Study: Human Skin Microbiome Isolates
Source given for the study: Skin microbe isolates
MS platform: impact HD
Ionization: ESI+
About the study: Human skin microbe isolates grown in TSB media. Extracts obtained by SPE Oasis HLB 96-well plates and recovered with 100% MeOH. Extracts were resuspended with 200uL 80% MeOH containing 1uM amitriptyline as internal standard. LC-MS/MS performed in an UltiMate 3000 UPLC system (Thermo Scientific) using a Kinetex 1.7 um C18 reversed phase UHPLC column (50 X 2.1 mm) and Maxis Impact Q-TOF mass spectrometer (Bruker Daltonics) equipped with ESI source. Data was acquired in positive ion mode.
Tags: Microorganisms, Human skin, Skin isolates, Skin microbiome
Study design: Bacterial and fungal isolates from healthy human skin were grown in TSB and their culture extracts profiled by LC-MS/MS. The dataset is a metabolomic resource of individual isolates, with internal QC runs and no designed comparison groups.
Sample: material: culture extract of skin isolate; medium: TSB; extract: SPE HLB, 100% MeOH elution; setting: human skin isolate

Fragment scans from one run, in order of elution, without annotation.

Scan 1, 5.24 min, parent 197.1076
70.027,34 72.043,13 80.014,6 98.026,74 100.043,12 124.082,53 125.085,4 126.015,4 141.111,34 152.080,8 153.041,24 154.048,100 155.052,8 169.109,57 180.079,13 195.094,8 197.107,46

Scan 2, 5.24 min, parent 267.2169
70.027,3 79.017,4 81.033,6 86.062,2 93.034,3 96.995,4 109.034,2 111.013,4 121.035,3 130.974,3 135.055,3 137.105,3 148.987,3 166.999,4 194.995,2 195.120,3 197.133,3 209.132,3 211.150,16 212.155,3 225.169,5 267.217,100

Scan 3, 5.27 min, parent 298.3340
111.047,1 130.976,2 158.166,18 159.169,3 184.182,2 186.199,21 187.201,2 298.334,100

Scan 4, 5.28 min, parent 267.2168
95.051,5 130.972,12 136.033,7 148.986,12 195.119,5 211.156,7 267.217,100

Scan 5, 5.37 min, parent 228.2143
69.032,6 88.041,27 102.060,10 148.059,11 169.067,5 181.076,5 228.214,100

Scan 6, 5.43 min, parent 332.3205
91.020,75 92.025,18 130.982,5 240.251,99 241.254,17 242.254,6 332.320,100

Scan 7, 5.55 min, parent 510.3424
120.053,7 136.049,6 155.055,5 183.125,8 206.061,8 217.115,5 280.101,5 311.281,100 312.286,22

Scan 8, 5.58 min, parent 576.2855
110.039,10 127.059,10 132.074,19 150.085,14 171.052,9 212.039,49 230.052,100 292.005,14 311.284,32

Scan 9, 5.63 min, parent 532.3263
120.052,25 171.054,23 311.283,100 312.288,23 363.159,55 529.345,48 532.325,23

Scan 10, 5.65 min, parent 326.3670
95.055,1 107.054,1 109.069,1 120.051,1 121.071,1 135.090,1 184.186,2 186.200,27 187.203,5 219.192,1 310.293,1 326.367,100

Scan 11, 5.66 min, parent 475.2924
147.091,2 174.993,2 251.030,100 252.034,12 253.036,2 269.041,2 307.097,95 308.101,20 309.105,2 325.110,1 363.163,77 364.166,22 365.166,2 419.228,5 420.231,2

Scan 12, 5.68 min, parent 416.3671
70.024,2 88.040,5 114.060,8 115.063,2 119.055,4 123.012,2 132.074,83 133.076,5 136.048,5 150.086,9 151.089,2 251.032,24 307.099,8 311.282,100 312.286,34 313.287,4 363.162,4 416.365,22

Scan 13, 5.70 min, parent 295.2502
93.037,2 95.015,2 95.052,2 96.994,4 99.010,3 107.017,2 109.032,2 109.071,2 111.013,3 125.033,2 132.933,2 151.086,4 211.150,2 223.151,2 225.166,4 237.166,5 239.184,23 240.189,3 253.200,3 295.251,100

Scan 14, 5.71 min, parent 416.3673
84.046,6 114.059,7 123.087,3 132.074,66 133.076,6 136.045,13 150.087,8 165.032,7 251.031,9 307.096,6 311.282,100 312.288,29 413.283,3 416.366,10

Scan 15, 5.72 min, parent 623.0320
269.923,6 287.936,5 289.930,7 290.914,4 311.936,4 329.948,4 331.943,12 333.940,4 351.950,11 373.956,4 393.963,24 413.970,15 415.965,12 455.983,22 457.978,7 475.989,23 477.985,38 478.983,5 540.004,100 541.005,9 558.015,31 623.031,84

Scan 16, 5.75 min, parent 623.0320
125.963,4 269.922,5 287.934,5 289.929,8 290.915,4 331.943,12 351.950,10 353.948,6 373.958,4 393.963,24 395.960,4 413.970,16 415.966,16 455.983,22 457.979,6 475.989,25 477.985,38 478.982,5 540.004,100 541.008,9 558.015,33 623.032,82

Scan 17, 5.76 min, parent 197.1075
70.026,43 72.043,21 98.027,65 99.030,5 100.042,11 124.084,44 141.111,13 151.099,4 152.080,5 153.039,14 154.048,100 155.050,10 169.109,25 180.080,5 195.087,6 197.109,37

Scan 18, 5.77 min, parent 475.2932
147.088,2 251.031,100 252.035,18 307.098,80 308.101,16 309.102,2 363.163,58 364.167,18 365.166,2 419.221,3

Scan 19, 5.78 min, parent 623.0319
125.963,4 269.922,5 287.933,6 289.930,7 291.924,5 331.943,14 351.951,8 353.947,4 373.955,5 391.968,5 393.963,28 395.959,5 413.970,16 415.967,15 455.982,19 457.978,6 475.990,26 477.985,40 540.004,100 541.006,11 558.015,34 623.032,78

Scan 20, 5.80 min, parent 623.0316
125.962,5 269.924,5 289.929,8 290.914,4 291.926,5 329.946,5 331.943,14 351.951,8 353.947,5 373.956,5 393.963,24 413.970,14 415.967,13 455.982,20 457.979,7 475.990,24 477.985,42 478.985,4 540.003,100 541.006,9 558.015,33 623.031,86

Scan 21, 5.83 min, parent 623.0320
269.922,7 287.935,4 289.930,8 290.914,5 291.926,5 329.947,4 331.942,14 333.939,5 351.950,10 353.947,5 373.958,4 393.963,24 413.971,17 415.965,13 455.982,22 457.978,7 475.989,24 477.985,37 540.004,100 541.005,10 558.016,32 623.031,82

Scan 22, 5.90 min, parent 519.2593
120.049,2 251.029,3 307.099,8 363.164,6 419.230,3 516.357,2 519.258,100

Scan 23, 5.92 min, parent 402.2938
84.044,5 103.021,5 120.050,100 121.054,19 131.021,4 149.032,4 166.063,21 167.063,3 299.253,4 311.285,11 312.286,4

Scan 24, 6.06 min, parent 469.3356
117.030,2 118.034,3 121.070,2 130.035,3 131.039,2 132.053,6 144.056,5 146.032,17 159.067,34 160.069,5 170.036,3 188.049,100 189.054,15 205.079,11 311.282,8 312.285,2 328.307,2 368.342,21 369.351,5

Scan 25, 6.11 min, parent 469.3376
116.041,5 132.053,13 144.058,7 146.033,32 159.066,36 170.036,5 188.050,100 189.052,18 205.074,12 251.032,5 311.282,32 368.345,40 369.346,9

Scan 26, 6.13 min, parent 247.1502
70.026,5 98.028,6 107.029,5 120.050,43 122.057,5 124.057,100 148.060,27 153.041,5 154.048,21 165.088,9 172.088,7

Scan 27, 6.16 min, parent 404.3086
95.051,2 103.022,6 107.018,1 120.051,100 121.054,11 123.085,1 131.021,3 149.034,2 166.062,29 167.065,4 168.067,2 283.252,1 285.230,1

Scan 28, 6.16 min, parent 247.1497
70.027,7 103.024,5 107.029,7 120.050,37 124.057,100 125.061,6 148.061,26 154.049,34 165.089,8

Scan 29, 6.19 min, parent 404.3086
81.036,2 84.046,2 91.021,1 93.035,1 97.067,1 103.021,4 109.070,1 120.051,100 121.054,11 131.021,3 132.023,2 149.035,4 166.062,31 167.065,3 283.253,1 299.242,3

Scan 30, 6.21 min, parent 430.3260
95.051,1 103.021,4 107.018,1 120.051,100 121.054,10 131.020,4 149.034,5 166.062,32 167.066,4

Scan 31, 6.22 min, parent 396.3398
79.019,3 81.035,3 83.050,3 86.061,85 87.065,5 95.052,7 121.072,8 132.074,100 133.076,11 149.106,4 197.056,3 265.236,4

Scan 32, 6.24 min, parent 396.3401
69.031,3 86.061,100 87.065,8 93.035,2 95.051,3 97.069,2 109.068,3 121.070,4 132.074,69 133.077,10 135.090,4 265.238,2

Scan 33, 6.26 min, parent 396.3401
81.031,7 83.050,5 86.061,100 87.066,9 95.052,11 97.069,5 109.070,4 121.074,5 132.074,86 133.077,11 172.984,4

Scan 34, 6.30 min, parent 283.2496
69.032,59 83.050,100 88.041,99 93.035,65 102.062,47 107.054,58 109.068,51 121.072,91 149.109,41

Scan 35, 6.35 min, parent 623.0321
269.921,4 287.934,5 289.930,7 290.915,4 291.926,6 309.939,4 331.943,13 351.950,11 353.945,5 373.955,4 393.963,22 395.960,5 413.970,15 415.965,15 455.983,22 457.979,7 475.990,23 477.985,40 540.004,100 541.006,9 558.015,30 623.032,85

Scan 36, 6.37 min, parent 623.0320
125.962,4 269.923,5 287.934,4 289.931,6 290.915,5 311.936,5 331.943,12 351.951,8 353.945,4 373.955,5 393.964,22 395.958,4 413.970,16 415.966,17 455.982,22 457.978,6 475.990,23 477.986,37 540.005,100 541.008,9 558.015,35 623.031,95

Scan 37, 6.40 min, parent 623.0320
125.962,5 269.922,5 287.935,4 289.930,8 291.925,4 331.942,14 333.939,4 351.951,9 353.946,5 373.956,5 393.963,24 413.969,15 415.966,14 455.984,20 457.979,6 475.989,24 477.985,40 478.986,4 540.004,100 541.008,11 558.014,32 623.032,85

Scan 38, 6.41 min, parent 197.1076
70.027,42 72.042,22 98.026,22 100.042,13 124.083,45 141.111,18 153.041,10 154.048,100 169.109,23 170.114,7 180.078,7 197.108,23

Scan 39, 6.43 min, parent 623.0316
125.962,4 269.922,5 287.935,5 289.930,6 290.915,4 291.927,5 329.949,5 331.944,13 333.940,4 351.950,8 373.956,4 393.964,25 413.970,13 415.965,15 455.983,18 457.978,7 475.989,25 477.986,37 540.004,100 541.006,10 558.015,32 623.032,91

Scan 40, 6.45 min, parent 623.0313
269.921,5 287.934,5 289.931,6 290.913,4 291.926,5 311.935,4 331.943,15 351.950,10 353.947,5 373.955,4 393.963,23 395.959,4 413.971,16 415.966,14 455.982,23 457.978,7 475.989,24 477.986,42 540.004,100 541.005,10 558.015,33 623.032,86

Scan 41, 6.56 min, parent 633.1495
223.044,11 225.027,7 266.987,4 284.990,6 285.993,6 286.995,8 299.048,7 300.050,6 301.048,10 302.046,3 341.009,3 355.061,15 356.059,10 357.058,21 358.058,4 359.015,3 359.053,2 360.020,6 361.014,8 362.017,3 373.088,4 633.150,100

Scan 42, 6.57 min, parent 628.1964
73.009,7 149.018,9 167.033,11 223.045,43 224.048,10 225.024,28 226.026,7 266.985,13 281.037,15 284.995,38 285.998,8 299.048,47 300.050,14 341.008,12 355.059,100 356.060,41 357.057,18 359.020,30 371.092,19 372.094,12 429.083,11 625.040,13

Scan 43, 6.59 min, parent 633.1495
223.044,11 224.050,7 225.027,13 226.031,4 227.021,5 266.983,3 284.994,10 285.997,6 286.992,14 299.051,18 300.051,8 301.045,12 302.050,4 343.017,4 355.061,18 356.062,11 357.058,32 358.060,11 360.018,4 361.016,11 373.091,11 633.150,100

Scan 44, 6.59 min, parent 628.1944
73.009,10 223.046,49 224.048,12 225.024,28 226.026,7 266.984,13 281.038,15 284.996,60 285.998,14 286.995,12 299.049,57 300.048,16 341.005,8 355.060,100 356.062,35 357.060,25 359.018,32 360.021,9 371.094,17 372.092,8 430.080,7 625.037,9

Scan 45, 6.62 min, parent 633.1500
73.009,14 147.043,6 151.013,6 223.043,23 224.050,11 225.026,11 284.996,15 285.993,6 286.994,11 299.049,11 300.048,8 301.046,18 342.010,9 355.060,26 356.061,16 357.058,44 358.060,7 359.020,7 359.062,7 361.020,9 373.090,14 633.149,100

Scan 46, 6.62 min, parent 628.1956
73.008,10 149.022,8 167.035,7 223.046,47 224.047,18 225.026,35 266.986,12 268.962,8 281.040,19 283.249,8 284.997,47 299.052,46 301.044,8 355.059,100 356.064,30 357.057,22 359.021,25 360.019,20 361.021,8 371.091,9 625.039,30 625.304,11

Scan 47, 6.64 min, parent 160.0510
103.021,7 105.037,6 115.023,10 116.029,8 117.027,22 120.023,6 130.037,100 131.040,9 132.052,31 143.046,30 160.050,22

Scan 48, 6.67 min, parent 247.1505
70.027,4 83.026,4 98.028,7 103.019,3 107.030,8 120.051,18 124.058,100 125.043,2 125.061,6 148.061,25 154.049,12 165.090,11 189.090,5

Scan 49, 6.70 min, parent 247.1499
70.025,3 83.025,5 107.029,6 120.052,15 124.057,100 125.058,3 137.044,3 148.061,24 149.064,2 154.047,7 165.092,7 172.091,4 189.094,2

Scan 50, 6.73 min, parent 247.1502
98.026,8 103.020,3 107.029,7 108.034,3 120.051,22 124.057,100 125.059,6 148.060,18 149.063,4 154.047,11 165.090,7 172.088,3 217.121,2

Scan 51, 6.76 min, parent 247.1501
70.025,7 83.026,4 98.026,6 103.021,5 107.028,5 120.051,24 124.057,100 125.061,10 148.061,27 154.049,13 165.090,7 172.084,3 189.092,3

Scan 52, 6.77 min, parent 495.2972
251.032,4 495.297,100

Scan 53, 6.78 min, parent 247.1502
70.028,4 83.025,6 98.024,4 103.025,3 107.029,7 120.052,13 124.057,100 125.062,5 148.060,29 149.065,4 154.047,12 155.051,3 165.089,9 217.111,2

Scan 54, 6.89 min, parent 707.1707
223.046,17 224.045,6 225.031,6 227.024,5 284.996,10 285.999,6 286.996,5 299.050,14 300.051,9 301.049,8 343.002,7 355.060,19 356.061,18 357.060,24 358.062,6 359.020,8 360.016,7 361.018,10 362.016,6 431.084,6 537.487,6 707.170,100

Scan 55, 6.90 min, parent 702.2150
73.009,10 149.018,11 223.045,43 224.044,14 225.026,18 266.985,12 281.036,14 284.996,37 297.071,11 299.049,56 300.050,11 301.048,10 341.011,12 355.061,100 356.061,37 357.059,21 359.018,49 360.018,18 361.016,9 371.092,24 372.092,11 429.082,25

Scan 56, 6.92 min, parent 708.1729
223.047,6 225.027,6 226.025,4 284.998,4 285.997,3 286.993,7 299.049,8 300.046,5 301.050,5 343.006,3 355.060,5 356.060,12 357.056,17 358.057,13 359.022,4 359.058,5 360.017,6 361.015,7 362.021,4 373.090,3 431.079,5 708.171,100

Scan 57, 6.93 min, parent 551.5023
86.062,27 109.067,27 184.128,37 211.122,44 219.093,25 223.048,27 229.139,69 280.251,38 282.266,30 285.995,30 296.246,30 299.049,36 326.192,46 355.058,44 548.607,100 551.508,70

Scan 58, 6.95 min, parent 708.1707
73.008,5 223.046,6 224.049,5 225.026,5 282.038,5 284.996,4 287.995,4 299.051,10 300.049,8 301.048,10 355.062,7 356.060,8 357.058,19 358.058,7 360.021,6 362.017,6 373.091,5 431.084,4 432.080,4 495.254,4 537.483,7 708.171,100

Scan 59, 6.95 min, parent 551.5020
95.051,60 123.012,34 211.126,27 229.136,100 282.271,67 283.246,27 296.245,38 297.249,24 299.293,29 306.208,28 313.271,30 355.068,30 371.101,24 494.002,25 509.314,35 548.615,48 549.613,48 551.500,67

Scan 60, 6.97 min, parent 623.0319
269.921,5 287.934,4 289.930,7 290.915,4 311.937,4 329.948,5 331.943,13 333.939,4 351.950,10 353.947,5 393.963,24 395.960,4 413.970,16 415.967,13 455.983,21 457.978,7 475.990,25 477.985,38 540.004,100 541.006,10 558.015,33 623.032,90

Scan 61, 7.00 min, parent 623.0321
269.922,4 287.935,4 289.930,8 290.915,4 291.925,5 329.947,4 331.944,13 351.951,9 353.947,5 373.956,4 393.963,25 395.959,4 413.970,14 415.966,13 455.983,18 457.979,6 475.990,21 477.986,37 540.004,100 541.007,9 558.014,32 623.032,83

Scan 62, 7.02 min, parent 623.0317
125.963,4 269.923,5 287.935,5 289.929,7 290.914,4 291.926,4 331.943,12 351.950,9 353.946,6 393.963,22 395.959,4 413.970,13 415.965,13 455.982,20 457.978,7 475.990,22 477.985,39 478.981,4 540.004,100 541.007,10 558.015,34 623.032,89

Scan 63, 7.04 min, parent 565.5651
122.068,2 190.880,2 281.281,20 282.266,100 283.267,32 284.282,4 299.292,18 300.295,4 309.313,14 310.299,94 311.301,29 312.312,4 327.327,20 328.328,4 329.325,2 563.297,3 563.378,3 565.569,6
